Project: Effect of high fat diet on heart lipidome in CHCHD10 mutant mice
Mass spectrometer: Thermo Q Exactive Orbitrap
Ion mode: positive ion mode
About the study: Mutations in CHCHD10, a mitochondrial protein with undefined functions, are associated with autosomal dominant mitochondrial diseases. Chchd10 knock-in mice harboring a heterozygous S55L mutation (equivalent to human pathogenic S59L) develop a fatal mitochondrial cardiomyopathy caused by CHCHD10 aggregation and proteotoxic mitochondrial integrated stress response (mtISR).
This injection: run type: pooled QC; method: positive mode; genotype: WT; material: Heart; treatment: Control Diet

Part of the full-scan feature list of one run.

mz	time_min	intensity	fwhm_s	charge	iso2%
524.5761	19.49	2.7e6	9	1	-
758.6033	19.49	2.1e6	8	-	-
781.5856	19.51	4.9e6	17	-	-
876.6428	19.51	3.2e6	8	1	-
867.6534	19.51	2.0e6	9	-	-
890.6568	19.51	2.0e6	18	-	-
708.5556	19.53	2.6e6	12	1	-
531.4069	19.53	2.5e6	12	1	-
629.5490	19.53	2.0e6	8	-	-
743.6122	19.53	1.1e6	6	-	-
716.5944	19.55	2.3e6	9	1	-
732.5520	19.57	4.0e6	9	1	-
372.3184	19.57	1.4e6	22	-	-
734.6005	19.57	1.0e6	5	-	-
676.5255	19.59	8.6e6	8	1	-
617.5121	19.59	8.3e6	7	1	-
960.7677	19.59	5.0e6	10	1	-
1172.7472	19.59	2.1e6	3	-	-
805.5946	19.59	9.9e5	8	-	-
611.5393	19.61	4.8e6	6	1	-
748.5601	19.61	3.2e6	10	-	-
736.5437	19.61	2.6e6	6	1	-
1186.7625	19.61	2.2e6	8	-	-
918.6833	19.63	6.4e6	9	1	-
774.5425	19.63	4.9e6	12	1	-
738.5823	19.63	3.4e6	7	-	-
723.5101	19.63	2.3e6	5	-	-
800.5533	19.63	2.2e6	21	-	-
756.5688	19.63	1.6e6	7	-	-
392.2911	19.63	8.6e5	6	-	-
361.2727	19.63	5.5e5	6	-	-
1171.7427	19.65	5.7e6	12	-	-
502.2914	19.65	1.7e6	5	-	-
788.5170	19.67	9.6e6	15	-	-
827.6356	19.67	5.6e6	12	1	-
473.3975	19.67	2.8e6	11	-	-
791.5811	19.67	1.8e6	9	-	-
490.4248	19.69	3.2e6	11	-	-
826.5706	19.71	3.9e6	15	1	-
710.5682	19.71	2.3e6	8	-	-
890.6612	19.75	2.8e6	10	-	-
781.6217	19.77	8.0e6	14	1	-
742.6108	19.77	3.9e6	14	1	-
785.6172	19.77	1.1e6	6	-	-
704.5524	19.79	6.8e6	20	1	-
844.6048	19.79	5.9e6	14	1	-
780.6249	19.79	1.7e6	20	-	-
625.5176	19.82	2.9e6	11	1	-
540.5335	19.82	2.4e6	7	-	-
818.5919	19.82	2.3e6	14	-	-
536.6117	19.84	6.7e6	10	1	-
758.5680	19.84	6.6e6	10	-	-
655.5650	19.84	2.4e6	9	-	-
745.5916	19.86	1.3e6	25	-	-
611.1836	19.86	1.1e6	10	-	-
734.6041	19.88	4.5e6	9	1	-
641.5126	19.88	3.7e6	10	1	-
872.6515	19.88	3.4e6	9	-	-
818.5609	19.88	3.0e6	11	1	-
735.5716	19.88	2.8e6	26	-	-
868.6031	19.88	2.1e6	12	1	-
819.5957	19.88	1.4e6	4	-	-
587.5384	19.88	1.3e6	6	-	-
902.6606	19.88	1.1e6	11	-	-
766.5732	19.90	4.3e6	15	-	-
870.6153	19.90	1.4e6	5	-	-
515.4119	19.92	7.9e6	10	1	-
532.4386	19.92	6.2e6	10	1	-
750.5373	19.92	5.1e6	10	1	-
552.5335	19.92	2.5e6	10	1	-
313.2728	19.92	2.2e6	12	-	-
629.5489	19.92	4.9e5	9	-	-
610.6233	19.94	8.9e6	10	1	-
916.7427	19.94	5.3e6	10	1	25
534.5235	19.94	4.1e6	10	1	-
667.5281	19.94	3.2e6	10	1	-
663.4939	19.94	2.8e6	10	-	-
833.6492	19.94	2.2e6	15	1	-
873.6542	19.94	1.5e6	10	-	-
649.5171	19.94	9.2e5	5	-	-
559.5161	19.96	8.5e6	9	1	-
807.6332	19.96	7.0e6	14	1	-
846.6345	19.96	6.7e6	10	1	-
1096.0427	19.96	5.1e6	7	1	38
575.4899	19.96	4.5e6	9	1	-
282.2783	19.96	4.4e6	8	1	-
596.6091	19.96	3.3e6	9	1	-
664.4981	19.96	2.2e6	6	1	-
643.5275	19.96	1.5e6	6	-	-
385.2728	19.96	1.4e6	6	-	-
576.5707	19.96	1.1e6	13	-	-
718.5720	19.96	1.0e6	21	-	-
814.5304	19.96	9.3e5	8	-	-
692.6396	19.96	8.6e5	9	-	-
689.5097	19.98	5.1e6	9	1	-
581.5718	19.98	4.6e6	9	1	-
705.4837	19.98	2.9e6	9	1	-
595.5872	19.98	2.8e6	10	1	-
876.6425	19.98	2.6e6	7	1	-
736.5847	19.98	2.6e6	8	1	-
582.5932	19.98	1.8e6	8	-	-
775.6030	19.98	1.6e6	17	-	-
816.5519	19.98	1.6e6	10	1	-
792.6469	19.98	1.5e6	9	-	-
721.5915	19.98	1.5e6	16	-	-
679.4684	19.98	1.5e6	9	-	-
832.5808	19.98	1.4e6	11	-	-
281.2943	19.98	1.3e6	10	-	-
860.6110	19.98	8.2e5	23	-	-
804.5879	20.00	8.0e6	11	1	-
745.6196	20.00	1.8e6	22	-	-
584.5603	20.00	1.3e6	9	-	-
837.6822	20.00	7.1e5	16	-	-
826.6266	20.02	2.6e6	12	1	-
724.5625	20.02	1.3e6	7	1	-
798.5383	20.02	1.3e6	17	-	-
830.5652	20.02	1.2e6	10	1	-
858.5959	20.02	9.9e5	6	-	-
844.6430	20.04	6.3e6	11	1	-
818.6401	20.04	3.7e6	24	1	-
791.5392	20.04	8.9e5	15	-	-
718.5369	20.04	7.2e5	16	-	-
766.5364	20.04	6.9e5	10	-	-
670.5604	20.04	5.4e5	5	-	-
800.5542	20.06	8.7e6	10	1	-
578.5497	20.06	2.8e6	11	1	-
560.5391	20.06	2.5e6	7	1	-
704.5934	20.06	2.5e6	11	1	-
742.5349	20.06	1.4e6	9	1	-
797.6217	20.06	1.0e6	14	-	-
622.5394	20.06	9.9e5	11	1	-
733.6191	20.06	4.2e5	6	-	-
710.5699	20.08	5.6e6	13	1	22
731.5756	20.08	4.6e6	9	1	-
1155.7994	20.08	2.0e6	9	1	39
600.5062	20.08	1.6e6	18	-	-
768.5834	20.08	9.0e5	34	-	-
637.5542	20.08	8.9e5	10	-	-
722.5931	20.08	5.8e5	16	-	-
715.5258	20.08	5.0e5	6	-	-
890.6607	20.10	5.2e6	9	1	-
830.6537	20.10	2.0e6	14	-	-
540.5330	20.10	1.4e6	7	-	-
730.6087	20.10	1.2e6	12	-	-
579.5332	20.10	1.2e6	5	-	-
758.6263	20.10	8.0e5	13	-	-
751.5604	20.10	6.9e5	24	-	-
855.6573	20.10	6.9e5	9	-	-
793.6121	20.12	5.4e6	12	1	-
731.6060	20.12	1.6e6	24	-	-
806.6416	20.12	1.1e6	20	-	-
520.5081	20.12	7.8e5	7	-	-
609.5276	20.12	6.2e5	15	-	-
387.2887	20.12	5.1e5	7	-	-
605.5504	20.14	4.9e6	10	1	9
822.5982	20.16	5.8e6	12	1	-
806.5665	20.16	4.6e6	35	-	-
1180.7744	20.16	2.1e6	14	1	-
1192.7720	20.16	1.5e6	22	-	-
1134.7852	20.16	9.5e5	8	1	-
655.5642	20.16	5.8e5	5	-	-
798.5929	20.19	4.4e6	15	-	-
784.5252	20.19	1.4e6	12	1	-
847.6882	20.19	7.8e5	10	-	-
1185.7291	20.19	6.1e5	12	-	-
624.5190	20.19	5.2e5	9	-	-
690.5412	20.19	5.1e5	5	-	-
886.6247	20.19	4.6e5	10	-	-
766.5737	20.20	6.0e6	9	1	-
337.2729	20.20	2.9e6	16	1	-
932.7011	20.20	2.1e6	8	1	-
1163.7482	20.20	1.7e6	21	1	38
878.6603	20.20	1.6e6	12	1	-
818.5620	20.20	1.6e6	7	1	-
853.6764	20.20	7.8e5	5	-	-
1145.7388	20.20	4.7e5	11	-	-
716.5567	20.22	1.3e6	9	-	-
954.6835	20.22	7.9e5	6	-	-
817.5533	20.22	6.5e5	16	-	-
672.5554	20.22	5.1e5	10	-	-
365.3042	20.22	4.5e5	7	-	-
783.6312	20.24	1.3e6	8	-	-
888.6435	20.24	7.9e5	8	-	-
715.6738	20.24	5.3e5	6	-	-
551.5501	20.24	4.5e5	7	-	-
371.3148	20.26	6.1e6	336	-	-
824.6113	20.26	3.8e6	19	1	-
872.7162	20.26	3.5e6	7	1	-
863.6336	20.26	2.2e6	33	-	-
523.4711	20.26	1.8e6	9	1	-
799.6038	20.26	1.8e6	10	-	-
655.4689	20.26	1.7e6	8	1	-
750.5580	20.26	1.2e6	47	-	-
563.4639	20.26	1.1e6	8	1	-
742.5736	20.26	8.9e5	10	1	-
1193.7745	20.26	5.9e5	13	-	-
756.6313	20.28	5.2e6	11	1	14
822.6361	20.28	5.2e6	11	1	-
639.4946	20.28	4.8e6	9	1	-
617.5131	20.28	3.5e6	9	1	-
